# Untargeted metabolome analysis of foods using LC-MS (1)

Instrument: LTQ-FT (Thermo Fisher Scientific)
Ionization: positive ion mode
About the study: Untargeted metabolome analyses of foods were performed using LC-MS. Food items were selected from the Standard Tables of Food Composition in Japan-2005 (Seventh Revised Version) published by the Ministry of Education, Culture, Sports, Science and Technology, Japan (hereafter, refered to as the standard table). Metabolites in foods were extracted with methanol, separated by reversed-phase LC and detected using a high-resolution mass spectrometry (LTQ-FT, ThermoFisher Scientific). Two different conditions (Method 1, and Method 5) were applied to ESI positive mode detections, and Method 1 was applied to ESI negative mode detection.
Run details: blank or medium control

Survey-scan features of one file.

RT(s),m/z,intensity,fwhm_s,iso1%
305,612.644,7.7e3,428,-
305,690.504,7.4e3,7,-
335,324.207,1.1e4,180,-
552,324.207,1.0e4,84,-
601,324.207,1.1e4,214,-
629,413.266,7.4e3,24,21
796,324.207,9.3e3,33,-
810,214.003,1.2e4,22,-
810,214.002,7.9e3,16,-
810,519.210,6.2e3,123,-
1122,324.207,1.2e4,335,-
1299,324.207,1.1e4,284,-
1450,324.207,1.1e4,35,23
1631,324.207,1.2e4,290,23
1774,324.207,9.9e3,251,-
2026,324.207,1.0e4,91,26
2129,324.207,1.0e4,69,-
2184,324.207,1.0e4,134,-
2343,324.207,1.0e4,46,-
2370,324.207,1.0e4,201,-
2461,520.332,6.3e3,18,22
2518,564.358,8.9e3,17,25
2568,608.384,8.5e3,15,37
2613,652.410,1.1e4,14,24
2628,391.284,1.6e4,4075,-
2651,324.207,1.0e4,122,-
2763,324.207,1.0e4,62,-
2837,690.534,6.0e3,10,-
2850,690.506,6.0e3,15,-
2882,324.207,1.0e4,89,-
2980,324.207,1.0e4,99,25
3074,324.207,1.1e4,52,22
3078,613.840,6.2e3,33,-
3078,690.561,6.0e3,33,-
3101,324.207,1.0e4,23,-
3135,324.207,1.0e4,11,24
3157,690.552,6.5e3,16,-
3188,324.207,9.3e3,52,21
3211,690.562,6.0e3,26,-
3232,324.207,1.0e4,115,-
3267,690.575,6.2e3,15,-
3299,690.542,6.0e3,15,-
3342,324.207,9.4e3,43,-
3353,324.207,9.8e3,9,-
3353,690.543,6.0e3,60,-
3382,324.207,1.0e4,34,18
3400,613.819,6.4e3,15,-
3408,613.811,6.3e3,22,-
3415,324.207,9.7e3,72,23
3419,613.784,6.3e3,7,-
3421,690.516,6.6e3,13,-
3421,613.799,6.5e3,33,-
3435,690.537,6.4e3,30,-
3471,613.824,6.5e3,17,-
3471,690.550,6.3e3,11,-
3476,324.207,1.0e4,26,-
3499,690.527,6.3e3,23,-
3499,613.805,6.3e3,26,-
3521,324.207,9.4e3,70,23
3534,613.803,6.2e3,26,-
3552,690.513,6.6e3,22,-
3560,613.793,6.5e3,24,-
3567,690.522,6.7e3,23,-
3567,613.799,6.2e3,36,-
3612,690.533,6.8e3,51,-
3612,613.809,6.2e3,36,-
3624,324.207,9.8e3,70,-
3628,613.779,6.3e3,17,-
3630,690.493,6.7e3,21,-
3635,324.207,9.1e3,11,-
3643,690.517,6.2e3,19,-
3647,690.524,6.6e3,20,-
3649,324.207,8.6e3,13,29
3654,690.561,6.5e3,9,-
3677,690.510,7.2e3,24,-
3677,613.789,6.4e3,22,-
3685,324.207,8.8e3,63,-
3710,613.815,6.6e3,28,-
3721,690.539,6.7e3,28,-
3729,324.207,9.5e3,30,-
3743,613.839,6.6e3,8,-
3743,690.565,6.6e3,12,-
3749,324.207,1.0e4,41,-
3750,613.815,6.4e3,16,-
3750,690.539,6.4e3,8,-
3756,690.532,6.1e3,18,-
3762,244.191,7.8e3,12,22
3770,690.512,6.6e3,32,-
3792,324.207,9.3e3,25,-
3796,690.544,6.8e3,14,-
3806,690.512,6.4e3,10,-
3817,324.207,8.8e3,8,-
3819,690.540,6.6e3,12,-
3823,324.207,9.3e3,22,-
3839,690.519,6.2e3,18,-
3845,324.207,9.5e3,24,23
3848,613.824,6.5e3,16,-
3848,690.552,6.3e3,24,-
3852,613.814,6.6e3,20,-
3861,613.804,6.5e3,16,-
3871,690.524,6.8e3,24,-
3873,613.793,6.1e3,21,-
3893,613.803,6.3e3,14,-
3905,690.517,6.3e3,16,-
3908,613.795,6.4e3,18,-
3912,690.542,6.4e3,11,-
3922,613.823,6.4e3,19,-
3926,378.248,6.3e3,575,-
3928,324.207,9.4e3,102,-
3939,690.500,6.3e3,17,-
3943,690.511,6.5e3,22,-
3945,613.785,6.0e3,17,-
3954,613.822,6.2e3,17,-
3958,690.535,6.3e3,13,-
3965,613.795,7.1e3,29,-
3973,690.503,7.1e3,17,-
3992,690.526,7.4e3,17,-
3992,613.804,7.3e3,15,-
3998,613.791,7.0e3,13,-
3998,690.512,6.8e3,11,-
4001,324.207,9.9e3,42,-
4003,613.811,6.0e3,10,-
4007,613.798,6.7e3,12,-
4015,613.776,6.1e3,9,-
4020,690.519,6.5e3,21,-
4028,690.503,6.1e3,21,-
4030,324.207,9.5e3,61,-
4032,613.803,6.1e3,21,-
4040,690.535,6.7e3,25,-
4040,613.811,6.6e3,21,-
4044,613.792,7.1e3,17,-
4049,690.513,6.9e3,17,-
4063,613.768,6.3e3,10,-
4063,690.485,6.2e3,12,-
4080,690.510,7.0e3,6,-
4102,613.815,6.4e3,31,-
4113,690.514,6.2e3,19,-
4115,324.207,8.7e3,75,-
4123,690.544,6.5e3,36,-
4132,690.529,6.2e3,17,-
4132,613.803,6.1e3,10,-
4134,690.524,6.8e3,79,-
4162,613.785,6.3e3,26,-
4168,324.207,8.8e3,68,23
4170,690.513,6.0e3,28,-
4188,690.523,6.1e3,28,-
4196,613.821,6.3e3,16,-
4198,408.277,6.4e3,247,-
4204,690.532,6.5e3,12,-
4221,690.535,6.8e3,25,-
4223,613.785,6.3e3,11,-
4225,613.808,6.6e3,47,-
4254,690.519,6.4e3,18,-
4256,613.793,6.1e3,24,-
4258,324.207,9.8e3,72,-
4258,613.825,6.1e3,6,-
4264,346.258,6.3e3,47,-
4270,690.521,7.1e3,14,-
4272,613.798,7.0e3,12,-
4289,690.526,6.9e3,19,-
4289,613.798,6.5e3,11,-
4295,324.207,8.7e3,25,-
4309,249.206,7.6e3,19,-
4311,408.277,7.5e3,125,-
4315,266.232,7.4e3,22,22
4315,690.535,6.4e3,10,-
4321,690.491,6.2e3,10,-
4321,613.774,6.2e3,12,-
4323,249.206,1.1e4,22,17
4325,690.524,7.6e3,45,-
4327,266.232,7.6e3,16,-
4331,404.206,1.2e5,22,19
4331,790.378,6.3e4,17,48
4331,387.180,5.8e4,20,23
4331,418.222,3.9e4,26,28
4331,409.162,9.5e3,26,-
4331,432.238,8.8e3,22,34
4333,324.207,9.1e3,18,20
4342,249.206,6.5e3,22,-
4342,690.545,6.2e3,16,-
4358,364.269,1.0e4,156,-
4358,324.207,8.3e3,21,-
4362,346.258,6.8e3,77,-
4372,324.207,7.6e3,12,-
4374,253.079,7.0e3,8,-
4376,613.784,2.0e4,10,-
4378,789.186,1.2e4,24,-
4380,613.801,3.3e4,13,-
4380,789.166,2.4e4,18,-
4380,690.539,1.6e4,18,-
4380,613.814,1.5e4,20,-
4380,424.958,7.3e3,11,-
4380,552.449,6.5e3,14,-
4382,690.527,4.9e4,9,-
4382,552.427,3.0e4,9,-
4382,1381.009,2.8e4,11,-
4382,253.079,2.1e4,5,-
4382,1104.825,1.9e4,9,-
4382,502.207,1.8e4,9,-
4382,460.363,1.7e4,6,-
